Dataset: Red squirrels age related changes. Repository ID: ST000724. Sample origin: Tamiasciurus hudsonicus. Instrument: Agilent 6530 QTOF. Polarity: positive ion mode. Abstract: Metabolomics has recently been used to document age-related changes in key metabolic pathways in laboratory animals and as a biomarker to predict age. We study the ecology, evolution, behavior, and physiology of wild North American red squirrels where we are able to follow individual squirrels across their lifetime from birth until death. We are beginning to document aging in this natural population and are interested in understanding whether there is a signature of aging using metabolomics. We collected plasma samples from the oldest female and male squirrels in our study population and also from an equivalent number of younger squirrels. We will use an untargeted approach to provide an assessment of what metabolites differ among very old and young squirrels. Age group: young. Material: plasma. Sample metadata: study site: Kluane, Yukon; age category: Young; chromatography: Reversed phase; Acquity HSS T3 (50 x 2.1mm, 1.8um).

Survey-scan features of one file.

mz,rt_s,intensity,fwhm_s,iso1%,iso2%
445.332,1181,6.7e4,5,32,7
503.335,1181,4.7e4,5,28,6
606.342,1184,3.1e4,6,34,12
301.217,1185,8.2e4,5,21,6
267.194,1187,2.8e4,5,15,-
357.205,1191,6.3e4,5,21,-
606.343,1193,3.6e4,5,36,12
125.987,1194,8.8e4,154,-,-
481.354,1202,5.2e5,5,30,6
503.336,1202,1.9e5,5,30,6
983.680,1202,9.9e4,4,65,23
565.306,1202,2.6e4,5,32,11
464.284,1208,5.8e4,10,30,10
522.287,1208,2.5e4,11,33,-
432.333,1211,3.8e4,5,29,6
281.173,1212,7.7e4,5,17,-
335.220,1214,1.4e5,6,19,-
263.163,1215,3.6e4,5,17,-
337.235,1224,2.8e4,9,22,-
409.221,1225,6.0e4,5,22,-
421.221,1232,5.9e4,5,24,-
205.195,1232,2.7e4,5,16,-
373.274,1236,4.6e4,5,28,4
431.278,1236,4.0e4,5,-,-
355.263,1236,2.2e4,5,32,9
301.217,1237,1.9e5,5,22,4
455.335,1237,4.5e4,4,27,5
359.220,1240,3.1e4,5,22,-
319.227,1241,3.7e4,5,23,7
317.210,1242,1.1e5,4,20,-
277.217,1242,4.0e4,4,21,7
301.142,1248,7.9e4,4,18,-
301.209,1248,2.3e4,4,21,-
279.165,1248,2.2e4,4,17,-
289.155,1251,1.2e5,4,14,-
267.173,1251,7.9e4,5,13,-
446.349,1252,6.6e4,5,26,6
339.252,1253,5.2e4,4,21,-
335.126,1253,3.7e4,5,20,-
337.236,1255,2.4e4,10,20,-
301.143,1258,8.6e4,4,16,2
279.163,1258,2.1e4,3,18,-
315.197,1261,5.0e4,4,23,-
337.178,1261,4.2e4,4,24,-
337.232,1262,5.2e4,7,19,-
301.216,1266,2.1e4,8,-,-
970.707,1270,5.0e4,4,7,-
970.931,1270,3.7e4,5,-,-
971.044,1270,3.0e4,5,-,-
301.217,1273,9.1e4,5,20,4
356.281,1276,6.4e4,4,26,-
265.178,1277,3.0e4,5,15,-
357.205,1277,3.0e4,5,24,-
339.251,1277,2.2e5,4,19,3
281.248,1277,4.1e4,4,21,-
673.464,1277,2.4e4,3,41,13
411.308,1279,2.3e4,4,25,-
293.209,1281,2.4e4,4,20,-
400.343,1284,3.3e4,3,27,7
293.209,1287,3.7e4,4,17,-
335.219,1287,2.2e4,8,23,-
279.232,1287,8.4e4,4,-,-
370.296,1288,2.3e4,4,26,-
269.209,1288,2.1e4,4,20,-
295.225,1292,3.6e4,8,-,-
339.194,1293,1.1e5,4,21,-
655.398,1293,3.9e4,3,47,13
299.201,1293,2.8e4,4,23,-
293.209,1294,3.0e4,4,-,-
426.359,1295,4.4e4,4,28,8
279.233,1295,1.8e5,4,19,3
319.225,1296,2.2e5,4,19,4
317.209,1296,6.1e4,4,20,-
468.309,1299,9.0e4,4,24,5
490.291,1299,4.3e4,4,26,-
325.216,1302,3.2e4,3,22,-
335.220,1302,1.5e5,4,20,-
295.226,1302,5.1e4,4,19,-
277.216,1302,2.2e4,4,22,-
518.325,1303,6.0e4,4,28,-
540.307,1303,3.0e4,4,32,-
293.209,1303,2.4e4,4,17,-
494.325,1303,6.6e4,4,30,-
516.307,1303,3.1e4,4,29,-
125.986,1305,7.6e4,35,-,-
84.960,1305,3.1e4,36,-,-
319.225,1307,2.5e5,7,19,-
309.205,1307,1.7e5,3,17,-
297.243,1307,6.0e4,4,-,-
199.169,1307,2.3e4,3,14,-
321.241,1309,3.0e5,11,19,-
380.257,1310,1.0e5,4,21,-
542.324,1310,9.5e4,4,30,6
343.224,1310,6.9e4,3,21,-
564.307,1310,5.4e4,3,34,7
281.247,1310,3.8e4,7,21,-
303.232,1310,2.3e4,3,26,-
280.159,1310,6.1e4,4,16,3
339.160,1310,4.9e4,4,19,-
361.236,1310,4.5e4,3,29,-
239.132,1310,2.5e4,4,15,-
347.222,1311,2.2e4,4,22,-
307.226,1311,2.1e4,5,23,-
385.203,1312,7.5e4,4,20,-
518.326,1312,5.6e5,4,28,5
540.308,1312,2.8e5,4,29,-
278.640,1312,4.4e4,3,31,-
363.222,1312,4.0e4,3,23,-
482.325,1313,2.8e4,3,29,-
494.326,1314,6.8e5,4,26,5
516.308,1314,3.3e5,4,26,-
476.279,1314,3.6e4,4,28,-
266.640,1314,2.6e4,6,26,-
301.217,1315,2.1e5,4,20,-
401.198,1315,5.0e5,4,19,7
379.216,1315,2.4e5,3,-,-
779.405,1315,1.4e5,3,42,20
396.242,1315,1.0e5,4,20,-
380.225,1315,4.7e4,3,-,-
417.167,1315,2.4e4,4,23,13
373.236,1317,7.4e4,4,23,5
431.316,1318,2.4e4,3,30,-
402.358,1318,2.5e4,3,-,-
520.342,1321,2.1e6,4,30,6
542.324,1321,5.1e5,4,28,-
279.648,1321,9.6e4,4,30,-
539.314,1321,5.2e4,3,62,-
798.978,1321,2.7e4,3,92,-
288.634,1321,2.2e4,4,32,-
801.987,1321,2.1e4,3,86,-
544.341,1323,4.0e5,3,30,6
482.326,1323,2.5e5,3,25,5
478.294,1323,1.7e5,3,24,4
566.322,1323,7.8e4,4,31,-
504.307,1323,6.3e4,4,26,6
341.210,1323,6.3e4,4,22,-
500.276,1323,3.0e4,4,28,-
568.338,1323,3.3e4,4,35,7
382.272,1323,2.5e4,5,22,-
291.647,1323,2.2e4,4,32,-
502.294,1324,7.4e4,3,28,-
385.291,1324,2.2e4,4,-,-
279.196,1325,2.9e4,2,-,-
143.959,1325,2.3e4,6,-,-
416.376,1326,4.5e5,3,26,4
321.241,1326,1.4e5,3,19,-
429.320,1326,8.2e4,4,24,-
337.236,1326,4.8e4,2,19,-
398.364,1326,4.7e4,3,27,8
438.357,1326,2.6e4,2,-,-
473.346,1326,9.2e4,3,26,6
281.248,1326,3.5e4,3,20,-
468.391,1326,2.2e4,4,30,-
279.647,1327,8.1e4,3,-,-
517.372,1327,4.8e4,3,29,-
542.324,1327,5.7e5,5,29,-
539.313,1327,7.4e4,3,59,-
798.979,1327,3.5e4,3,98,-
548.300,1327,2.5e4,3,62,-
520.341,1328,3.7e6,5,30,6
544.341,1330,5.9e5,4,30,5
997.629,1330,1.4e5,3,52,-
478.295,1331,3.4e5,4,25,5
566.322,1331,5.5e4,7,30,-
502.295,1331,1.3e5,3,28,5
973.627,1331,4.0e4,3,52,18
500.277,1331,3.8e4,4,26,-
496.341,1332,1.3e6,3,27,5
991.674,1332,1.8e5,3,54,17
527.309,1332,2.3e4,4,50,-
518.323,1332,2.1e5,4,26,-
267.647,1332,3.3e4,4,28,-
508.340,1333,6.8e4,4,28,7
530.321,1333,2.4e4,4,-,-
415.213,1334,8.1e4,3,22,-
323.255,1334,2.5e4,6,18,9
546.357,1335,9.7e4,4,-,-
125.986,1335,5.3e4,5,-,-
568.338,1335,4.8e4,4,34,-
84.960,1335,2.2e4,5,-,-
143.959,1335,2.3e4,5,-,-
387.252,1336,1.3e5,2,22,4
331.227,1336,3.2e4,3,21,-
365.269,1336,2.9e4,3,23,-
347.259,1336,2.1e4,3,-,-
321.241,1336,1.2e6,2,20,-
281.248,1336,2.2e5,2,19,-
299.258,1336,1.8e5,2,19,-
263.237,1336,3.7e4,2,19,-
313.273,1336,2.4e4,2,-,-
635.454,1336,2.2e4,2,43,-
416.773,1337,3.2e4,2,-,-
518.323,1337,6.4e5,6,26,-
515.313,1337,7.5e4,3,55,-
267.647,1337,5.4e4,2,26,-
524.301,1337,2.9e4,2,57,-
762.977,1338,3.9e4,4,84,-
496.341,1338,3.7e6,5,29,6
991.673,1339,2.8e6,3,57,20
949.625,1340,2.5e4,3,50,16
